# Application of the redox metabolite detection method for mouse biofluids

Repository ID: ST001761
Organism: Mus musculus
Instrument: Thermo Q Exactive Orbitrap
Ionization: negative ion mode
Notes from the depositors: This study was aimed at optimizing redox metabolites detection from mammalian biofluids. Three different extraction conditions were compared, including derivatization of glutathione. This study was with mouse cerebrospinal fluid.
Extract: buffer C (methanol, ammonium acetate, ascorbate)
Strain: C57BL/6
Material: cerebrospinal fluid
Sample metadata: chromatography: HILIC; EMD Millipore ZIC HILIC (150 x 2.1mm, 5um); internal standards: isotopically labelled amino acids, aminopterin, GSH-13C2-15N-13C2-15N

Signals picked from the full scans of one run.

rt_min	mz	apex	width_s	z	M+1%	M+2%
9.42	154.087	3.3e4	17	-	-	-
9.42	215.005	3.2e4	17	-	-	-
9.42	234.158	2.8e4	4	-	-	-
9.42	471.025	2.5e4	4	-	-	-
9.42	402.049	1.8e4	10	-	-	-
9.44	373.028	2.9e4	8	-	-	-
9.45	327.034	1.3e5	17	-	-	-
9.45	194.991	5.6e4	14	-	-	-
9.45	213.186	5.2e4	207	-	-	-
9.45	185.082	4.1e4	355	-	-	-
9.45	390.037	3.8e4	18	-	-	-
9.45	389.003	3.7e4	13	-	-	-
9.45	593.036	3.3e4	9	-	-	-
9.45	125.024	3.1e4	32	-	-	-
9.45	394.063	3.0e4	12	-	-	-
9.45	341.109	2.5e4	11	-	-	-
9.45	247.046	2.3e4	5	-	-	-
9.45	586.041	2.3e4	5	-	-	-
9.45	603.021	2.2e4	6	-	-	-
9.45	427.011	1.8e4	6	-	-	-
9.45	388.026	1.8e4	5	-	-	-
9.47	335.043	1.2e5	8	-	-	-
9.47	363.038	5.0e4	6	-	-	-
9.47	125.900	4.3e4	15	-	-	-
9.47	169.124	3.9e4	29	-	-	-
9.47	267.233	3.9e4	21	-	-	-
9.47	319.048	3.8e4	11	-	-	-
9.47	221.182	3.7e4	17	-	-	-
9.47	135.945	3.6e4	26	-	-	-
9.47	175.057	3.4e4	6	-	-	-
9.47	118.015	3.2e4	21	-	-	-
9.47	143.035	3.0e4	33	-	-	-
9.47	410.985	2.9e4	9	-	-	-
9.47	240.059	2.8e4	6	-	-	-
9.47	145.087	2.3e4	14	-	-	-
9.47	408.059	2.2e4	6	-	-	-
9.47	270.252	1.6e4	12	-	-	-
9.49	371.023	2.0e4	9	-	-	-
9.50	112.988	1.4e5	26	-	-	-
9.50	228.997	7.9e4	23	-	-	-
9.50	136.040	7.4e4	209	-	-	-
9.50	345.044	5.2e4	12	-	-	-
9.50	232.983	3.7e4	10	-	-	-
9.50	242.221	3.4e4	11	-	-	-
9.50	173.082	3.4e4	21	-	-	-
9.50	105.936	2.5e4	14	-	-	-
9.50	343.076	2.5e4	9	-	-	-
9.50	328.037	1.8e4	12	-	-	-
9.50	233.191	1.7e4	5	-	-	-
9.52	169.087	3.8e4	9	-	-	-
9.52	175.043	3.5e4	8	-	-	-
9.52	388.050	2.5e4	12	-	-	-
9.52	167.038	2.5e4	6	-	-	-
9.52	396.024	2.4e4	12	-	-	-
9.52	225.186	2.1e4	9	-	-	-
9.52	151.077	2.1e4	6	-	-	-
9.52	469.212	2.0e4	3	-	-	-
9.52	141.056	2.0e4	8	-	-	-
9.52	252.964	1.7e4	3	-	-	-
9.54	394.965	1.2e5	3	1	15	10
9.54	332.062	3.8e4	4	-	-	-
9.54	280.236	1.8e4	26	-	-	-
9.55	123.902	8.0e4	30	-	-	-
9.55	276.992	4.8e4	14	-	-	-
9.55	350.995	3.7e4	24	-	-	-
9.55	340.204	2.9e4	4	-	-	-
9.55	174.013	2.6e4	24	-	-	-
9.55	121.041	2.6e4	8	-	-	-
9.55	294.180	2.5e4	11	-	-	-
9.55	356.976	2.5e4	21	-	-	-
9.55	321.047	2.4e4	15	-	-	-
9.55	179.989	2.4e4	17	-	-	-
9.55	178.993	2.3e4	9	-	-	-
9.55	417.003	2.2e4	8	-	-	-
9.55	127.040	2.2e4	27	-	-	-
9.55	226.018	1.8e4	12	-	-	-
9.55	269.212	1.8e4	9	-	-	-
9.55	266.151	1.8e4	5	-	-	-
9.55	123.045	1.8e4	6	-	-	-
9.55	323.062	1.7e4	21	-	-	-
9.57	226.996	3.7e4	11	-	-	-
9.57	603.044	1.9e4	21	-	-	-
9.57	132.868	5.3e4	21	-	-	-
9.57	173.046	2.1e4	8	-	-	-
9.57	221.118	2.0e4	6	-	-	-
9.57	116.072	1.9e4	8	-	-	-
9.60	225.099	7.5e4	14	-	-	-
9.60	168.013	4.7e4	38	-	-	-
9.60	98.967	3.9e4	26	-	-	-
9.60	206.989	3.5e4	24	-	-	-
9.60	254.221	3.4e4	12	-	-	-
9.60	157.014	2.6e4	6	-	-	-
9.60	299.044	2.4e4	12	-	-	-
9.60	270.975	2.4e4	11	-	-	-
9.60	250.978	2.4e4	11	-	-	-
9.60	191.029	2.2e4	8	-	-	-
9.60	239.140	2.2e4	15	-	-	-
9.60	182.964	2.1e4	14	-	-	-
9.62	394.966	7.3e4	8	-	-	-
9.62	135.045	5.5e4	80	-	-	-
9.62	93.001	4.2e4	138	-	-	-
9.62	116.960	3.7e4	37	-	-	-
9.62	162.960	3.5e4	18	-	-	-
9.62	74.994	3.2e4	29	-	-	-
9.62	103.999	2.6e4	20	-	-	-
9.62	90.028	2.6e4	14	-	-	-
9.62	100.988	2.3e4	14	-	-	-
9.62	149.046	2.1e4	14	-	-	-
9.62	109.029	1.9e4	12	-	-	-
9.62	166.066	1.9e4	9	-	-	-
9.62	163.004	1.8e4	8	-	-	-
9.65	96.977	1.0e5	6	-	-	-
9.65	169.087	4.6e4	15	-	-	-
9.65	137.036	4.6e4	70	-	-	-
9.65	134.865	3.9e4	24	-	-	-
9.65	335.043	3.5e4	6	-	-	-
9.65	206.950	3.5e4	17	-	-	-
9.65	146.046	3.4e4	20	-	-	-
9.65	131.071	3.4e4	30	-	-	-
9.65	96.985	2.8e4	33	-	-	-
9.65	130.087	2.6e4	11	-	-	-
9.65	105.056	2.5e4	28	-	-	-
9.65	211.134	2.5e4	24	-	-	-
9.65	233.191	2.4e4	7	-	-	-
9.65	404.045	2.1e4	3	-	-	-
9.65	191.039	1.9e4	8	-	-	-
9.65	141.019	1.8e4	11	-	-	-
9.65	112.004	1.8e4	15	-	-	-
9.67	174.041	7.5e4	14	-	-	-
9.67	188.940	5.5e4	18	-	-	-
9.67	99.045	3.5e4	29	-	-	-
9.67	175.087	3.0e4	11	-	-	-
9.67	114.936	2.6e4	23	-	-	-
9.67	153.092	2.5e4	14	-	-	-
9.67	159.030	2.4e4	6	-	-	-
9.70	104.035	7.7e4	17	-	-	-
9.70	154.999	6.1e4	42	-	-	-
9.70	187.098	4.3e4	38	-	-	-
9.70	198.954	3.8e4	21	-	-	-
9.70	212.002	3.0e4	67	-	-	-
9.70	108.043	2.9e4	14	-	-	-
9.70	74.025	2.8e4	24	-	-	-
9.70	232.925	2.4e4	8	-	-	-
9.70	212.075	1.9e4	18	-	-	-
9.72	96.977	1.1e5	5	-	-	-
9.72	122.968	6.2e4	21	-	-	-
9.72	380.048	5.9e4	17	-	-	-
9.72	277.057	3.5e4	15	-	-	-
9.72	228.932	3.5e4	12	-	-	-
9.72	188.020	3.3e4	18	-	-	-
9.72	126.020	3.2e4	60	-	-	-
9.72	175.051	2.5e4	8	-	-	-
9.72	187.061	2.3e4	14	-	-	-
9.72	180.958	2.2e4	15	-	-	-
9.72	169.098	1.9e4	17	-	-	-
9.72	134.048	1.8e4	8	-	-	-
9.72	197.155	1.7e4	6	-	-	-
9.74	411.016	2.1e4	17	-	-	-
9.75	156.943	7.2e4	21	-	-	-
9.75	140.978	5.5e4	21	-	-	-
9.75	320.063	4.5e4	18	-	-	-
9.75	241.145	3.8e4	11	-	-	-
9.75	155.071	3.2e4	76	-	-	-
9.75	92.025	3.1e4	65	-	-	-
9.75	128.997	2.9e4	29	-	-	-
9.75	258.921	2.6e4	14	-	-	-
9.75	160.025	2.5e4	17	-	-	-
9.75	112.040	2.5e4	42	-	-	-
9.75	239.129	1.9e4	8	-	-	-
9.77	237.124	6.7e4	29	-	-	-
9.77	222.915	4.6e4	11	-	-	-
9.77	178.095	4.0e4	94	-	-	-
9.77	157.014	3.8e4	20	-	-	-
9.77	128.007	3.5e4	18	-	-	-
9.77	199.982	3.1e4	15	-	-	-
9.77	154.947	2.9e4	36	-	-	-
9.77	149.046	2.4e4	8	-	-	-
9.77	108.045	2.2e4	17	-	-	-
9.77	249.171	2.2e4	7	-	-	-
9.77	459.327	2.2e4	6	-	-	-
9.77	175.042	2.0e4	11	-	-	-
9.77	170.010	1.9e4	8	-	-	-
9.77	127.051	1.9e4	12	-	-	-
9.79	435.078	3.8e4	15	-	-	-
9.80	132.030	3.0e4	14	-	-	-
9.80	165.997	2.2e4	15	-	-	-
9.80	125.097	2.1e4	15	-	-	-
9.80	298.937	1.7e4	8	-	-	-
9.80	163.004	1.7e4	6	-	-	-
9.82	159.023	3.0e4	9	-	-	-
9.82	151.076	2.8e4	20	-	-	-
9.82	198.005	2.3e4	26	-	-	-
9.82	97.030	2.1e4	24	-	-	-
9.82	318.966	2.1e4	21	-	-	-
9.82	223.076	1.8e4	9	-	-	-
9.85	236.174	1.9e4	4	-	-	-
9.85	323.062	1.8e4	8	-	-	-
9.85	113.036	1.7e4	8	-	-	-
9.88	213.002	1.3e5	51	-	-	-
9.88	164.981	6.1e4	61	-	-	-
9.88	252.994	5.8e4	17	-	-	-
9.88	337.041	5.5e4	30	-	-	-
9.88	372.971	3.9e4	13	-	-	-
9.88	174.089	3.0e4	14	-	-	-
9.88	328.951	2.9e4	11	-	-	-
9.88	275.002	1.8e4	3	-	-	-
9.89	335.043	2.9e4	3	-	-	-
9.90	96.977	9.7e4	10	-	-	-
9.90	192.973	9.4e4	21	-	-	-
9.90	131.083	4.4e4	14	-	-	-
9.90	221.182	3.9e4	16	-	-	-
9.90	201.113	2.5e4	20	-	-	-
9.90	187.061	2.3e4	8	-	-	-
9.90	234.984	2.2e4	16	-	-	-
9.90	286.970	2.1e4	15	-	-	-
9.90	167.038	2.1e4	8	-	-	-
9.90	227.129	1.9e4	6	-	-	-
9.90	448.993	1.8e4	19	-	-	-
9.90	182.964	1.8e4	9	-	-	-
9.93	175.017	6.8e4	6	-	-	-
9.93	144.030	3.8e4	16	-	-	-
9.93	91.040	2.7e4	6	-	-	-
9.93	280.207	2.3e4	6	-	-	-
9.93	159.103	2.1e4	36	-	-	-
9.93	239.202	2.0e4	27	-	-	-
9.93	153.984	1.8e4	16	-	-	-
9.95	304.989	1.2e5	37	-	-	-
9.95	171.006	1.1e5	13	-	-	-
9.95	194.082	3.7e4	33	-	-	-
9.95	134.047	2.9e4	8	-	-	-
9.95	186.956	2.6e4	15	-	-	-
9.95	123.009	2.4e4	15	-	-	-
9.95	98.967	2.4e4	6	-	-	-
9.95	442.975	2.3e4	16	-	-	-
9.95	359.003	2.2e4	19	-	-	-
9.95	94.030	1.9e4	11	-	-	-
9.98	374.042	1.1e5	4	-	-	-
9.98	147.023	9.1e4	21	-	-	-
9.98	175.032	9.0e4	9	-	-	-
9.98	184.977	5.1e4	40	-	-	-
9.98	332.063	3.8e4	2	-	-	-
9.98	392.052	3.3e4	6	-	-	-
9.98	166.023	2.5e4	8	-	-	-
9.98	213.143	2.2e4	13	-	-	-
9.98	145.087	2.1e4	8	-	-	-
9.98	408.060	1.8e4	12	-	-	-
9.98	409.008	1.7e4	12	-	-	-
10.00	300.042	1.8e4	31	-	-	-
10.00	127.999	1.4e5	58	-	-	-
10.00	366.990	8.8e4	34	1	16	-
10.00	239.115	8.2e4	14	-	-	-
10.00	427.011	6.2e4	34	1	24	-
10.00	227.072	4.7e4	4	-	-	-
10.00	90.028	3.7e4	38	-	-	-
10.00	117.056	3.3e4	63	-	-	-
10.00	103.040	3.3e4	100	-	-	-
10.00	234.158	3.1e4	7	-	-	-
10.00	168.955	2.6e4	18	-	-	-
10.00	635.013	2.5e4	26	-	-	-
10.00	189.004	2.3e4	19	-	-	-
10.00	471.026	2.2e4	10	-	-	-
10.00	233.191	2.1e4	12	-	-	-
10.00	277.056	2.1e4	5	-	-	-
10.00	413.015	2.0e4	21	-	-	-
10.00	149.046	1.9e4	7	-	-	-
10.00	251.004	1.8e4	5	-	-	-
10.00	418.044	1.7e4	11	-	-	-
10.00	229.145	1.6e4	3	-	-	-
10.00	339.057	1.6e4	5	-	-	-
10.02	619.040	9.8e4	32	-	-	-
10.02	653.023	1.7e4	20	-	-	-
10.04	191.028	8.8e4	12	-	-	-
10.04	365.011	7.0e4	37	-	-	-
10.04	390.982	5.6e4	42	-	-	-
10.04	382.955	4.0e4	18	-	-	-
10.04	93.019	3.9e4	35	-	-	-
10.04	833.050	3.3e4	12	-	-	-
10.04	377.004	3.0e4	25	-	-	-
10.04	673.071	2.8e4	17	-	-	-
10.04	211.134	2.7e4	9	-	-	-
10.04	407.006	2.1e4	17	-	-	-
10.04	468.958	1.9e4	6	-	-	-
10.04	656.987	1.8e4	6	-	-	-
10.07	306.968	1.0e5	36	-	-	-
10.07	166.044	1.0e5	25	-	-	-
10.07	363.038	9.4e4	11	-	-	-
10.07	217.016	8.5e4	23	-	-	-
10.07	381.049	7.8e4	6	-	-	-
10.07	129.024	7.8e4	23	-	-	-
10.07	505.031	6.3e4	21	-	-	-
10.07	344.032	5.8e4	30	1	27	-
10.07	439.014	5.2e4	19	-	-	-
10.07	362.042	5.2e4	10	-	-	-
10.07	175.033	5.2e4	20	-	-	-
10.07	442.053	4.9e4	24	1	35	-
10.07	335.043	4.1e4	6	-	-	-
10.07	521.992	2.8e4	12	-	-	-
10.07	250.986	2.7e4	17	-	-	-
10.07	165.997	2.6e4	13	-	-	-
10.07	486.024	2.5e4	9	-	-	-
10.07	305.993	2.4e4	10	-	-	-
10.07	286.978	2.1e4	34	-	-	-
10.07	641.022	1.9e4	22	-	-	-
10.09	283.007	4.8e4	30	-	-	-
10.11	191.028	1.3e5	23	-	-	-
10.11	294.994	1.2e5	40	-	-	-
10.11	637.051	1.2e5	29	-	-	-
10.11	191.011	1.1e5	24	-	-	-
10.11	146.018	8.0e4	34	-	-	-
10.11	263.017	7.7e4	31	-	-	-
10.11	274.104	7.6e4	12	1	23	-
10.11	317.049	6.5e4	29	-	-	-
10.11	429.059	4.7e4	10	-	-	-
10.11	220.147	4.7e4	21	-	-	-
10.11	293.997	3.8e4	35	-	-	-
10.11	204.999	3.6e4	26	-	-	-
10.11	360.973	3.3e4	23	-	-	-
10.11	153.092	2.6e4	13	-	-	-
10.11	421.004	2.6e4	32	-	-	-
10.11	539.001	2.6e4	17	-	-	-
10.11	361.027	2.4e4	31	-	-	-
10.11	147.019	2.3e4	9	-	-	-
10.11	312.172	2.3e4	18	-	-	-
10.11	425.016	2.2e4	23	-	-	-
10.11	143.035	2.2e4	9	-	-	-
10.11	280.207	2.1e4	17	-	-	-
10.11	443.027	2.1e4	7	-	-	-
10.11	457.024	1.7e4	22	-	-	-
10.11	379.033	1.7e4	13	-	-	-
10.15	502.980	1.5e5	20	1	28	-
10.15	100.012	8.1e4	25	-	-	-
10.15	343.016	6.2e4	23	1	17	-
10.15	93.018	4.2e4	13	-	-	-
10.15	461.024	4.1e4	17	-	-	-
10.15	293.013	3.7e4	17	-	-	-
10.15	599.020	3.5e4	14	-	-	-
10.15	86.025	3.4e4	60	-	-	-
10.15	347.043	3.2e4	20	-	-	-
10.15	298.972	3.0e4	22	-	-	-
10.15	617.033	3.0e4	14	-	-	-
10.15	201.113	2.9e4	11	-	-	-
10.15	583.060	2.1e4	7	-	-	-
10.15	231.012	2.0e4	11	-	-	-
10.15	631.033	2.0e4	17	-	-	-
10.15	315.004	1.9e4	11	-	-	-
10.15	270.252	1.7e4	7	-	-	-
10.15	601.070	1.7e4	11	-	-	-
10.18	147.036	1.4e5	23	-	-	-
10.18	358.993	1.0e5	30	1	16	-
10.18	246.977	6.0e4	24	-	-	-
10.18	114.020	5.0e4	13	-	-	-
10.18	379.050	4.8e4	23	-	-	-
10.18	399.042	4.4e4	16	-	-	-
10.18	386.066	4.3e4	8	-	-	-
10.18	172.025	4.0e4	20	-	-	-
10.18	146.046	3.8e4	13	-	-	-
10.18	183.103	3.4e4	63	-	-	-
10.18	118.023	3.2e4	20	-	-	-
10.18	127.040	3.0e4	46	-	-	-
10.18	96.009	2.8e4	44	-	-	-
10.18	431.028	2.4e4	7	-	-	-
10.18	322.933	2.3e4	29	-	-	-
10.18	593.059	2.3e4	17	-	-	-
10.18	159.103	2.2e4	9	-	-	-
10.18	305.052	2.0e4	15	-	-	-
10.18	152.989	2.0e4	17	-	-	-
10.18	635.041	1.7e4	7	-	-	-
10.20	299.038	1.3e5	29	-	-	-
10.20	620.044	2.5e4	29	-	-	-
10.22	428.057	1.4e5	20	-	-	-
10.22	208.046	1.2e5	25	-	-	-
10.22	520.991	8.6e4	20	-	-	-
10.22	211.034	7.2e4	26	-	-	-
10.22	89.013	4.5e4	24	-	-	-
10.22	869.073	3.8e4	24	-	-	-
10.22	365.054	3.8e4	16	-	-	-
10.22	638.054	3.7e4	19	-	-	-
10.22	128.007	3.6e4	11	-	-	-
10.22	174.013	3.4e4	11	-	-	-
10.22	151.001	3.3e4	40	-	-	-
10.22	111.020	3.2e4	49	-	-	-
10.22	159.066	3.2e4	47	-	-	-
10.22	245.007	3.1e4	28	-	-	-
10.22	361.017	3.1e4	5	-	-	-
10.22	223.134	3.1e4	7	-	-	-
10.22	199.134	2.8e4	57	-	-	-
10.22	216.020	2.6e4	20	-	-	-
10.22	299.026	2.4e4	15	-	-	-
10.22	131.026	2.1e4	11	-	-	-
10.22	312.008	1.7e4	17	-	-	-
10.22	402.108	1.7e4	7	-	-	-
10.24	487.021	5.1e4	30	-	-	-
10.26	131.024	1.2e5	23	-	-	-
10.26	301.018	1.0e5	29	-	-	-
10.26	96.977	9.9e4	17	-	-	-
10.26	133.014	9.5e4	32	-	-	-
10.26	655.061	7.9e4	23	-	-	-
10.26	313.004	7.1e4	31	-	-	-
10.26	233.007	4.8e4	34	-	-	-
10.26	147.038	4.5e4	22	-	-	-
